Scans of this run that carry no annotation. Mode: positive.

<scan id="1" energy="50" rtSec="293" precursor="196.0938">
<Mz>45.0446 94.0173 138.1772 152.0562</Mz>
<rel>100 51 43 99</rel>
</scan>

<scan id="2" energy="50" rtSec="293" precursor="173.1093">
<Mz>43.7383 48.1310 53.4326 58.7966 62.7409 74.6289 85.9318 105.4141 126.1010 127.1045</Mz>
<rel>11 10 14 9 12 11 10 12 49 100</rel>
</scan>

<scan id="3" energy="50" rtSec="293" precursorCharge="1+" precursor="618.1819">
<Mz>103.9419 151.1628 194.1229 279.7573 499.1465 500.1508 501.1420 560.1620</Mz>
<rel>11 10 10 9 28 33 100 98</rel>
</scan>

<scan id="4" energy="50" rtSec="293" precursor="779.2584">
<Mz>104.9750 209.0907 234.7299 258.9265 481.1309 495.1442 496.1555 555.1690 614.1788 642.6719</Mz>
<rel>15 15 17 16 22 21 33 82 100 18</rel>
</scan>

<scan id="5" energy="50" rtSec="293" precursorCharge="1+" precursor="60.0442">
<Mz>42.0337 43.0178 60.0443</Mz>
<rel>1 34 100</rel>
</scan>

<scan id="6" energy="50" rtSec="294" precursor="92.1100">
<Mz>46.0643 47.0532 60.0212 92.1102</Mz>
<rel>76 100 30 63</rel>
</scan>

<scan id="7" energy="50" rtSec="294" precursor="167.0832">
<Mz>104.0575 120.0807 121.0842</Mz>
<rel>11 13 100</rel>
</scan>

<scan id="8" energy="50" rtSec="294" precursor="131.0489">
<Mz>41.0383 83.0371 86.0964 103.0540</Mz>
<rel>8 9 92 100</rel>
</scan>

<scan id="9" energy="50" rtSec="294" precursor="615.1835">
<Mz>185.0222 236.1307 481.1325 482.1358 495.1495 496.1499 497.1559 498.1500 498.6908 556.1688 557.1611 587.1873 601.6608 615.1836</Mz>
<rel>7 7 9 13 10 49 64 18 7 60 10 8 9 100</rel>
</scan>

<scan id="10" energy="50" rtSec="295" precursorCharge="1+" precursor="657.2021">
<Mz>97.6402 135.9429</Mz>
<rel>100 90</rel>
</scan>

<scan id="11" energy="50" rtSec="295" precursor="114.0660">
<Mz>44.0494 114.0659</Mz>
<rel>92 100</rel>
</scan>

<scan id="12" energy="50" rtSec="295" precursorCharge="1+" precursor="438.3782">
<Mz>83.0395 89.0596 168.9159 192.8696 278.2256</Mz>
<rel>92 100 95 84 88</rel>
</scan>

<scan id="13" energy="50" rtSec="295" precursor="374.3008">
<Mz>105.4258 116.5181 289.7737 317.9798</Mz>
<rel>95 96 100 98</rel>
</scan>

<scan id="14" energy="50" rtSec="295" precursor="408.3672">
<Mz>73.1502 88.9842 118.6735 186.1812 270.9087</Mz>
<rel>97 85 97 100 92</rel>
</scan>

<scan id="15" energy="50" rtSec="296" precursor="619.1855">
<Mz>123.9913 484.1149 485.1087 498.1490 499.1478 500.1464 501.1409 558.1675 560.1636</Mz>
<rel>10 12 12 17 22 46 100 13 74</rel>
</scan>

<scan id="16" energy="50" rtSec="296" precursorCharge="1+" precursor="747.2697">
<Mz>468.1011 482.1213 483.1243 497.1413 498.1499 557.1619 616.1758</Mz>
<rel>6 5 14 37 64 82 100</rel>
</scan>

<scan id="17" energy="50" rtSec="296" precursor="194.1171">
<Mz>108.9618 135.0443 194.1183</Mz>
<rel>32 100 65</rel>
</scan>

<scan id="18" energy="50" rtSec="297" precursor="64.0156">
<Mz>40.2986 46.8481 52.4453</Mz>
<rel>89 81 100</rel>
</scan>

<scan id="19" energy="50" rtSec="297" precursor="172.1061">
<Mz>109.0742 126.1008</Mz>
<rel>10 100</rel>
</scan>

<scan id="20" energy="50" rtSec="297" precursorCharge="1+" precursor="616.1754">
<Mz>468.1017 482.1180 483.1258 496.1342 497.1415 498.1494 557.1624 616.1754</Mz>
<rel>6 9 15 4 52 81 83 100</rel>
</scan>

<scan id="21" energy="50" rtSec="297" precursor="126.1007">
<Mz>97.0746 99.0899 109.0743 126.1008</Mz>
<rel>3 6 31 100</rel>
</scan>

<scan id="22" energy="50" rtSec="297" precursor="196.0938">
<Mz>54.9144 115.9509 118.9921 152.0573</Mz>
<rel>41 45 40 100</rel>
</scan>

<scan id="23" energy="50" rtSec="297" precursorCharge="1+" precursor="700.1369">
<Mz>110.6803 147.4657 375.5188 441.3291</Mz>
<rel>95 97 94 100</rel>
</scan>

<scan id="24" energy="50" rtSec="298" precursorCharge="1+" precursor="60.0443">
<Mz>42.0338 43.0178 60.0443</Mz>
<rel>2 36 100</rel>
</scan>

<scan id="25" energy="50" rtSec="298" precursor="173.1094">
<Mz>126.1007 127.0867 127.1053 137.8974 173.1082</Mz>
<rel>49 13 100 11 14</rel>
</scan>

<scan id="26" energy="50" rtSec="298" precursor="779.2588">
<Mz>424.7763 459.5478 495.1454 496.1549 555.1692 614.1802</Mz>
<rel>20 21 36 61 82 100</rel>
</scan>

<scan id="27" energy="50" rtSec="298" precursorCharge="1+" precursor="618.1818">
<Mz>263.9235 486.1141 498.1427 499.1467 500.1506 501.1410 560.1640</Mz>
<rel>10 12 19 31 44 100 75</rel>
</scan>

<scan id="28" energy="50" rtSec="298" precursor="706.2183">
<Mz>253.1619 381.6509 497.1385 498.1520 498.2677 557.1633 616.1765</Mz>
<rel>45 44 52 63 39 83 100</rel>
</scan>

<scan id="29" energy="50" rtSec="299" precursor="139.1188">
<Mz>47.0532 92.1101 139.1196</Mz>
<rel>11 100 7</rel>
</scan>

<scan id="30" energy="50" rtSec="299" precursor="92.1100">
<Mz>42.0337 46.0643 47.0531 55.0009 92.1099</Mz>
<rel>19 53 100 16 97</rel>
</scan>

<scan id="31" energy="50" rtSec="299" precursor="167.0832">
<Mz>104.0574 120.0807 121.0842</Mz>
<rel>11 14 100</rel>
</scan>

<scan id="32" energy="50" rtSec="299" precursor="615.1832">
<Mz>76.9514 109.1025 319.1754 482.1340 496.1486 497.1561 556.1683 557.1640 615.1860</Mz>
<rel>7 6 7 16 51 72 64 10 100</rel>
</scan>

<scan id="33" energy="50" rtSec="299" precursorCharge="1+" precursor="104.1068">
<Mz>58.0650</Mz>
<rel>100</rel>
</scan>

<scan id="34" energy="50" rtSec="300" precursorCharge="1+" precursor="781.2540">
<Mz>482.1159 483.1255 497.1414 498.1494 557.1624 616.1754</Mz>
<rel>5 11 33 53 66 100</rel>
</scan>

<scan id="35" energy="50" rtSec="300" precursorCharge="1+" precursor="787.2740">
<Mz>229.1386 233.9840 497.1405 498.1487 557.1646 616.1746</Mz>
<rel>7 7 33 50 90 100</rel>
</scan>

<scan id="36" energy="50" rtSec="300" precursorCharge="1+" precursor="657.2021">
<Mz>184.9066 339.8995 378.8441 457.3708 568.1459</Mz>
<rel>87 65 100 75 78</rel>
</scan>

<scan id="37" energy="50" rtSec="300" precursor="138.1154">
<Mz>47.0532 67.0250 91.1066 92.1104</Mz>
<rel>17 13 100 27</rel>
</scan>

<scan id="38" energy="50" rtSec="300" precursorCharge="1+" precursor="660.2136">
<Mz>93.9223 139.8929 265.9941 345.3111 497.1499 498.1520 557.1646 616.1793 622.2561 633.3198</Mz>
<rel>23 25 27 22 53 68 77 100 25 29</rel>
</scan>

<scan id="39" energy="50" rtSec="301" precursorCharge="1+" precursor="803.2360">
<Mz>183.7902 348.8877 420.9877 476.0091 521.1360 562.6235 594.1634 672.1041</Mz>
<rel>57 42 42 43 100 44 54 55</rel>
</scan>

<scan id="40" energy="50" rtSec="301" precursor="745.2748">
<Mz>226.2510 495.1458 496.1574 555.1674 614.1823</Mz>
<rel>34 49 76 86 100</rel>
</scan>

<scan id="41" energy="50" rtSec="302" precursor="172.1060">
<Mz>109.0743 126.1008</Mz>
<rel>11 100</rel>
</scan>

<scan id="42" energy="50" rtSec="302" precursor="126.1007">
<Mz>88.1117 97.0744 99.0901 109.0742 126.1008</Mz>
<rel>2 2 6 36 100</rel>
</scan>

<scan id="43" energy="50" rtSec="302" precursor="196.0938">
<Mz>87.0582 145.2764 152.0576</Mz>
<rel>73 80 100</rel>
</scan>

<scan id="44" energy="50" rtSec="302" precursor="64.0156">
<Mz>42.5863 46.1870 55.4060</Mz>
<rel>91 90 100</rel>
</scan>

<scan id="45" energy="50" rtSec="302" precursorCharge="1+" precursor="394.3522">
<Mz>57.9192 62.6363 67.5178 161.8967 225.9302 315.5899</Mz>
<rel>82 100 82 82 94 89</rel>
</scan>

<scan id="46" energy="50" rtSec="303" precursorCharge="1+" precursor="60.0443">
<Mz>43.0178 60.0443</Mz>
<rel>35 100</rel>
</scan>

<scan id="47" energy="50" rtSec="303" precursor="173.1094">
<Mz>76.0182 117.1412 126.1010 127.1049</Mz>
<rel>22 23 63 100</rel>
</scan>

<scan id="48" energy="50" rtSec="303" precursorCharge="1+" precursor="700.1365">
<Mz>90.5896 103.1644 118.9474 148.2449</Mz>
<rel>94 98 94 100</rel>
</scan>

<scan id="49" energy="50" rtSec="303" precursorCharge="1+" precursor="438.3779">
<Mz>70.2227 86.6541 89.0598 96.0508</Mz>
<rel>46 41 100 56</rel>
</scan>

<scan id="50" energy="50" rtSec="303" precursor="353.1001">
<Mz>56.1698 85.5971 96.7166 110.8032 169.3655 302.9897 304.0211</Mz>
<rel>100 88 91 81 77 100 87</rel>
</scan>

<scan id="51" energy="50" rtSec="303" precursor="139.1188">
<Mz>47.0531 92.1101 139.1193</Mz>
<rel>11 100 6</rel>
</scan>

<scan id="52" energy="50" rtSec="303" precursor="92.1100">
<Mz>44.0486 46.0642 47.0532 92.1101</Mz>
<rel>25 65 100 78</rel>
</scan>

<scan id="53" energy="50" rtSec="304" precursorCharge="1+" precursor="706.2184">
<Mz>177.1083 186.7732 201.8259 498.1528 555.4489 557.1620 616.1733</Mz>
<rel>34 44 37 56 39 59 100</rel>
</scan>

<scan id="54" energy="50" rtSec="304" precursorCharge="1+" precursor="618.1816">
<Mz>95.0498 95.0695 187.0842 481.5677 486.1153 499.1518 500.1460 501.1432 560.1588</Mz>
<rel>9 9 9 10 12 25 40 100 66</rel>
</scan>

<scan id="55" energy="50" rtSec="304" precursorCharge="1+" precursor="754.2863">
<Mz>393.3165 497.1439 498.1520 557.1663 616.1747</Mz>
<rel>17 51 52 71 100</rel>
</scan>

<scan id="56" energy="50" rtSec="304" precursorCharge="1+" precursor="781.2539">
<Mz>468.1058 482.1192 483.1241 497.1418 498.1499 498.2365 557.1630 616.1762</Mz>
<rel>6 6 16 45 59 5 84 100</rel>
</scan>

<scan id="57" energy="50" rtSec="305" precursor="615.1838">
<Mz>396.8593 482.1338 496.1497 497.1574 498.1530 556.1695 557.1612 615.1821</Mz>
<rel>8 18 70 96 11 96 15 100</rel>
</scan>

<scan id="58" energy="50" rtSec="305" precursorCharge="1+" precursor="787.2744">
<Mz>157.8803 497.1441 498.1528 557.1678 616.1750</Mz>
<rel>20 42 50 85 100</rel>
</scan>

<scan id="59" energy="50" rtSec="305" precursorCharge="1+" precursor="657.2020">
<Mz>295.8787 329.3650 403.4027 466.7615</Mz>
<rel>90 100 96 88</rel>
</scan>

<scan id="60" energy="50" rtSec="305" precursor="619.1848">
<Mz>210.0346 314.6797 367.1448 486.1205 498.1381 499.1519 500.1505 501.1427 560.1636</Mz>
<rel>9 10 11 13 13 23 37 100 68</rel>
</scan>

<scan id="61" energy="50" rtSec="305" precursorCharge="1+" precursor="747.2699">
<Mz>482.1180 483.1266 497.1417 498.1497 557.1624 616.1755</Mz>
<rel>4 10 35 55 76 100</rel>
</scan>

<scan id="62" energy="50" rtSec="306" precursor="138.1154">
<Mz>47.0533 53.9523 91.1067 92.1103</Mz>
<rel>11 9 100 34</rel>
</scan>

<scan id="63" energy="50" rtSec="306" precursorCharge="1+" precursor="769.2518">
<Mz>83.9740 521.1400 594.1662 656.1694</Mz>
<rel>26 100 78 44</rel>
</scan>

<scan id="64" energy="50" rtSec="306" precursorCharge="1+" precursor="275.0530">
<Mz>50.2169 80.6880 194.1108 250.1886 270.6720</Mz>
<rel>98 89 86 100 86</rel>
</scan>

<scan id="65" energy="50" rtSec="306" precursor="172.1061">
<Mz>109.0742 126.1007</Mz>
<rel>10 100</rel>
</scan>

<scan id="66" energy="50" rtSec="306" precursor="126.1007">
<Mz>73.8977 108.0449 109.0745 109.9726 126.1009</Mz>
<rel>9 10 33 10 100</rel>
</scan>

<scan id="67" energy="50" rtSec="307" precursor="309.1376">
<Mz>56.0812 59.0490 61.2597 78.4172 113.6353 166.2650 170.0631</Mz>
<rel>64 95 70 65 59 65 100</rel>
</scan>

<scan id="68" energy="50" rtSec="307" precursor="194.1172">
<Mz>72.9311 96.9877 135.0443 146.9193 194.1179</Mz>
<rel>40 39 100 39 68</rel>
</scan>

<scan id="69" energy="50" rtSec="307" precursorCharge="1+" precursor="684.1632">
<Mz>269.7186 339.2380 521.1392 609.5655</Mz>
<rel>66 53 100 62</rel>
</scan>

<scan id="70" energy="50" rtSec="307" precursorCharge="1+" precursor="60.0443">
<Mz>43.0178 60.0443</Mz>
<rel>33 100</rel>
</scan>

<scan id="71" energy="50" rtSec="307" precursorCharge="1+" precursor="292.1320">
<Mz>57.9293 60.0808 141.9022 214.8662</Mz>
<rel>32 100 31 31</rel>
</scan>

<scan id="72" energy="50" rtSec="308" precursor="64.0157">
<Mz>42.3492 47.3342 50.5318 55.4816 57.9203</Mz>
<rel>100 83 94 92 98</rel>
</scan>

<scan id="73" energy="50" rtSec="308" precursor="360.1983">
<Mz>58.0649 91.0543 143.9466 164.8419 187.0451 280.2641</Mz>
<rel>54 100 46 40 46 47</rel>
</scan>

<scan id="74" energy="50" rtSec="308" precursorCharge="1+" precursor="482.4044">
<Mz>58.9458 89.0600 147.9988 210.0273 300.0036</Mz>
<rel>78 100 82 72 84</rel>
</scan>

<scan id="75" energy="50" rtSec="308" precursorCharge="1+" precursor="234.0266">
<Mz>52.1244 88.4069 118.4723 147.1756 212.4198</Mz>
<rel>96 87 86 86 100</rel>
</scan>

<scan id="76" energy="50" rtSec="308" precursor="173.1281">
<Mz>80.0142 112.3164 112.5624 116.4542 126.1011 127.1044 154.4655</Mz>
<rel>69 68 68 73 63 100 68</rel>
</scan>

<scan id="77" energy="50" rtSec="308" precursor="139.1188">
<Mz>47.0531 92.1101 139.1193</Mz>
<rel>11 100 6</rel>
</scan>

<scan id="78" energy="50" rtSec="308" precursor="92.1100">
<Mz>42.0338 44.0486 46.0644 47.0532 92.1101</Mz>
<rel>22 14 52 100 91</rel>
</scan>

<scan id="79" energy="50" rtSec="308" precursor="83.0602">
<Mz>42.0338 83.0602</Mz>
<rel>100 14</rel>
</scan>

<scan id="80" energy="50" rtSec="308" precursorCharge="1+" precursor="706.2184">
<Mz>77.9387 138.0860 323.7183 497.1375 498.1495 557.1625 612.4623 616.1755 700.6680</Mz>
<rel>30 36 39 44 91 64 42 100 38</rel>
</scan>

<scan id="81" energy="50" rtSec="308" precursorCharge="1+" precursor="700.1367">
<Mz>95.0296 102.0237 136.9471 170.0538 205.9554 244.8976 248.1022 286.9794 372.4032 400.2838 427.8576 509.4230 517.5784 659.0550</Mz>
<rel>83 85 99 92 82 86 100 94 95 91 89 84 82 89</rel>
</scan>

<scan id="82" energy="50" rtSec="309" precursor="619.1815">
<Mz>109.9033 485.1127 486.1241 498.1501 499.1517 500.1463 501.1422 560.1636</Mz>
<rel>7 12 11 10 18 38 100 75</rel>
</scan>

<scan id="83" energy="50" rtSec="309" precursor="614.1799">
<Mz>466.1039 468.1235 480.1263 481.1298 495.1465 496.1544 555.0637 555.1667 614.1802</Mz>
<rel>5 3 8 14 53 86 6 76 100</rel>
</scan>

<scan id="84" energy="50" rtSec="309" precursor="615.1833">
<Mz>233.1577 351.8788 481.1257 496.1495 497.1568 498.1540 555.1733 556.1691 556.2672 557.1627 615.1833</Mz>
<rel>6 6 10 51 77 16 7 66 7 12 100</rel>
</scan>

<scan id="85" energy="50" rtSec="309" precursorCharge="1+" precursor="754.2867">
<Mz>147.1502 245.2176 483.1251 497.1433 498.1502 557.1647 616.1705</Mz>
<rel>15 16 21 45 61 82 100</rel>
</scan>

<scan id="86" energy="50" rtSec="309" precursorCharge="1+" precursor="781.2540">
<Mz>497.1427 498.1520 551.9647 557.1622 616.1741</Mz>
<rel>32 67 18 69 100</rel>
</scan>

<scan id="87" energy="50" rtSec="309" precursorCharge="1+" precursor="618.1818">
<Mz>334.7389 371.4118 404.7293 483.0933 485.1147 486.1199 499.1497 500.1485 501.1446 515.1503 560.1603</Mz>
<rel>9 10 10 10 11 13 28 44 100 13 92</rel>
</scan>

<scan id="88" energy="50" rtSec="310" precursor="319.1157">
<Mz>53.7031 56.9442 64.3012 94.8345 114.3085 171.9502 207.0374</Mz>
<rel>69 77 70 70 100 88 98</rel>
</scan>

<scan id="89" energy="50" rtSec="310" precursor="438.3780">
<Mz>80.7188 89.0600 210.2691 238.1725</Mz>
<rel>78 100 76 81</rel>
</scan>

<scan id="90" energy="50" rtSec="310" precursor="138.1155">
<Mz>47.0531 91.1066 92.1103 106.9109 116.9517 134.0561</Mz>
<rel>12 100 30 8 8 9</rel>
</scan>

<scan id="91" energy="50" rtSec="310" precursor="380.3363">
<Mz>74.1735 96.0728 128.6618</Mz>
<rel>88 100 87</rel>
</scan>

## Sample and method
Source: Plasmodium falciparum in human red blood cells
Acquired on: Thermo Orbitrap Exploris 240
Run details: time: 12 h; dose: 41 µM; material: red blood cells; health: infected; strain: PfD7-GFP; chromatography: HILIC; Atlantis Premier BEH Z-HILIC (100 x 2.1mm, 1.7um)
Study: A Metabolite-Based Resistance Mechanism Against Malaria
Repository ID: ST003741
